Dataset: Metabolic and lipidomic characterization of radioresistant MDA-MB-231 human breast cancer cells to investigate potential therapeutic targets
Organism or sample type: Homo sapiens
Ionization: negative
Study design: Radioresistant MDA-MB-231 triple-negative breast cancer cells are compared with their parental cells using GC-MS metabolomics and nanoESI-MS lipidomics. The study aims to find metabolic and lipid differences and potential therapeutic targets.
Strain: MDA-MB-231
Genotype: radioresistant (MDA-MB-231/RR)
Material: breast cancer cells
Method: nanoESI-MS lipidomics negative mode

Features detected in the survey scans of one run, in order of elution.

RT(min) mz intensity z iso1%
0.21 659.1 3.3e3 - -
0.21 833.8 3.2e3 - -
0.21 607.5 4.3e3 - -
0.21 783.8 4.0e3 - -
0.21 837.6 3.4e3 - -
0.21 1065.4 3.4e3 - -
0.21 1059.4 3.1e3 1 88
0.21 742.5 3.0e3 1 59
0.21 761.4 7.3e3 - -
0.21 806.5 5.2e3 - -
0.21 1039.5 4.0e3 1 95
0.21 597.1 3.6e3 - -
0.21 577.1 3.6e3 - -
0.21 575.7 3.2e3 - -
0.21 742.6 2.8e3 1 64
0.21 607.8 6.7e3 - -
0.21 615.8 5.4e3 - -
0.21 589.1 5.1e3 - -
0.21 533.1 3.7e3 - -
0.21 1038.0 2.7e3 - -
0.21 601.0 2.7e3 - -
0.21 509.1 5.7e3 - -
0.21 757.9 4.4e3 - -
0.21 776.6 4.1e3 1 74
0.21 598.1 3.9e3 - -
0.21 804.4 3.3e3 - -
0.21 1054.6 3.1e3 1 61
0.21 866.4 2.7e3 - -
0.22 835.8 4.5e3 - -
0.22 819.6 4.4e3 - -
0.22 631.5 2.9e3 - -
0.22 1038.9 2.9e3 - -
0.22 623.9 2.8e3 - -
0.22 1013.3 2.6e3 - -
0.22 535.7 6.1e3 - -
0.22 595.2 5.9e3 - -
0.22 834.5 5.4e3 - -
0.22 552.2 4.5e3 - -
0.22 1067.4 3.8e3 - -
0.22 588.5 3.8e3 - -
0.22 766.6 3.3e3 - -
0.22 745.6 3.1e3 - -
0.22 1015.6 2.8e3 - -
0.22 540.5 2.8e3 - -
0.22 844.4 2.7e3 - -
0.22 538.0 6.4e3 - -
0.22 611.5 6.3e3 - -
0.22 758.2 5.4e3 - -
0.22 835.6 5.1e3 - -
0.22 580.2 5.1e3 - -
0.22 750.5 4.6e3 - -
0.22 861.7 4.1e3 1 62
0.22 600.9 2.8e3 - -
0.22 732.2 2.7e3 - -
0.22 911.6 2.6e3 - -
0.22 568.4 5.3e3 - -
0.22 537.9 4.8e3 - -
0.22 820.5 3.6e3 - -
0.22 1064.5 3.6e3 1 97
0.22 614.7 3.4e3 - -
0.22 539.3 5.1e3 - -
0.22 888.6 4.9e3 - -
0.22 590.5 4.3e3 - -
0.22 616.9 3.8e3 - -
0.22 1015.1 2.8e3 - -
0.22 791.4 2.7e3 - -
0.23 773.6 3.2e3 - -
0.23 605.9 3.1e3 - -
0.23 642.0 3.1e3 - -
0.23 1062.7 3.0e3 - -
0.23 551.5 2.9e3 - -
0.23 1069.2 2.9e3 - -
0.23 1031.7 2.7e3 - -
0.23 644.1 2.7e3 - -
0.23 721.6 3.7e3 - -
0.23 579.1 3.7e3 - -
0.23 744.6 3.2e3 - -
0.23 693.5 3.0e3 - -
0.23 1088.1 2.8e3 - -
0.23 1070.5 2.8e3 - -
0.23 641.1 2.6e3 - -
0.23 771.7 2.6e3 - -
0.23 557.0 5.7e3 - -
0.23 774.2 3.4e3 - -
0.23 746.7 3.1e3 - -
0.23 761.5 6.6e3 - -
0.23 512.3 3.1e3 - -
0.23 548.1 2.9e3 - -
0.23 587.9 7.3e3 - -
0.23 592.1 6.0e3 - -
0.23 790.3 4.9e3 - -
0.23 864.7 4.0e3 - -
0.23 552.2 3.9e3 - -
0.23 1041.9 3.4e3 - -
0.24 559.8 4.8e3 - -
0.24 1042.5 2.9e3 - -
0.24 648.3 2.8e3 - -
0.24 509.0 5.3e3 - -
0.24 612.9 4.8e3 - -
0.24 540.1 4.2e3 - -
0.24 630.3 3.4e3 - -
0.24 637.8 2.8e3 - -
0.24 1013.8 2.7e3 - -
0.24 534.5 5.6e3 - -
0.24 810.3 4.7e3 - -
0.24 632.3 3.4e3 - -
0.24 1089.7 2.7e3 - -
0.24 630.7 4.5e3 - -
0.24 818.3 4.5e3 - -
0.24 593.3 4.3e3 - -
0.24 1068.5 3.6e3 - -
0.24 592.5 3.6e3 - -
0.24 723.6 2.8e3 - -
0.24 1058.4 2.7e3 - -
0.25 790.5 6.1e3 - -
0.25 610.7 6.1e3 - -
0.25 761.9 4.8e3 - -
0.25 534.0 3.9e3 - -
0.25 560.4 6.4e3 - -
0.25 1040.4 5.2e3 - -
0.25 640.0 4.0e3 - -
0.25 861.6 3.5e3 - -
0.25 762.5 3.4e3 - -
0.25 599.4 3.3e3 - -
0.25 556.3 3.1e3 - -
0.25 1088.8 2.7e3 - -
0.25 534.6 7.1e3 - -
0.25 590.3 4.4e3 - -
0.25 1066.9 3.2e3 - -
0.25 1012.6 3.0e3 - -
0.25 1062.8 3.0e3 - -
0.25 1086.5 2.8e3 - -
0.25 718.6 6.4e3 - -
0.25 592.2 5.9e3 - -
0.25 582.2 5.6e3 - -
0.25 511.1 5.3e3 - -
0.25 784.8 5.2e3 - -
0.25 551.2 4.3e3 - -
0.25 1066.6 4.2e3 1 83
0.25 835.8 4.0e3 - -
0.25 615.1 3.7e3 - -
0.25 883.6 3.4e3 - -
0.25 745.7 3.3e3 - -
0.25 744.7 3.2e3 - -
0.25 510.1 3.0e3 - -
0.25 628.0 2.9e3 - -
0.25 1044.8 2.7e3 - -
0.25 594.9 4.8e3 - -
0.25 749.6 4.2e3 - -
0.25 1040.7 4.0e3 - -
0.25 549.0 3.4e3 - -
0.25 775.8 3.1e3 - -
0.25 569.1 2.6e3 - -
0.26 567.1 5.2e3 - -
0.26 759.3 4.5e3 - -
0.26 614.4 4.3e3 - -
0.26 633.0 4.2e3 - -
0.26 605.0 3.1e3 - -
0.26 641.1 2.9e3 - -
0.26 624.1 2.9e3 - -
0.26 642.1 2.8e3 - -
0.26 641.4 2.7e3 - -
0.26 648.2 2.7e3 - -
0.26 761.0 5.8e3 - -
0.26 835.5 5.2e3 - -
0.26 537.8 5.1e3 - -
0.26 766.5 4.2e3 - -
0.26 746.6 3.1e3 - -
0.26 777.5 3.1e3 - -
0.26 618.0 3.0e3 - -
0.26 600.5 2.8e3 - -
0.26 830.7 2.7e3 - -
0.26 535.8 7.3e3 - -
0.26 583.8 5.7e3 - -
0.26 577.6 4.9e3 - -
0.26 566.8 4.9e3 - -
0.26 1087.3 3.9e3 - -
0.26 599.0 2.8e3 - -
0.26 838.5 2.7e3 1 64
0.26 597.1 3.5e3 - -
0.26 811.4 2.7e3 - -
0.26 509.8 2.6e3 - -
0.26 538.3 5.7e3 - -
0.26 819.4 5.2e3 - -
0.26 831.5 4.1e3 - -
0.26 776.4 3.5e3 - -
0.26 1030.9 3.1e3 - -
0.27 863.9 5.0e3 - -
0.27 588.4 4.5e3 - -
0.27 1040.9 4.3e3 - -
0.27 810.7 4.1e3 1 55
0.27 1065.5 3.7e3 - -
0.27 885.1 3.6e3 - -
0.27 719.6 5.3e3 1 56
0.27 750.6 5.1e3 - -
0.27 557.4 4.6e3 - -
0.27 634.1 3.6e3 - -
0.27 1060.3 3.5e3 - -
0.27 549.8 3.4e3 - -
0.27 810.8 2.7e3 1 82
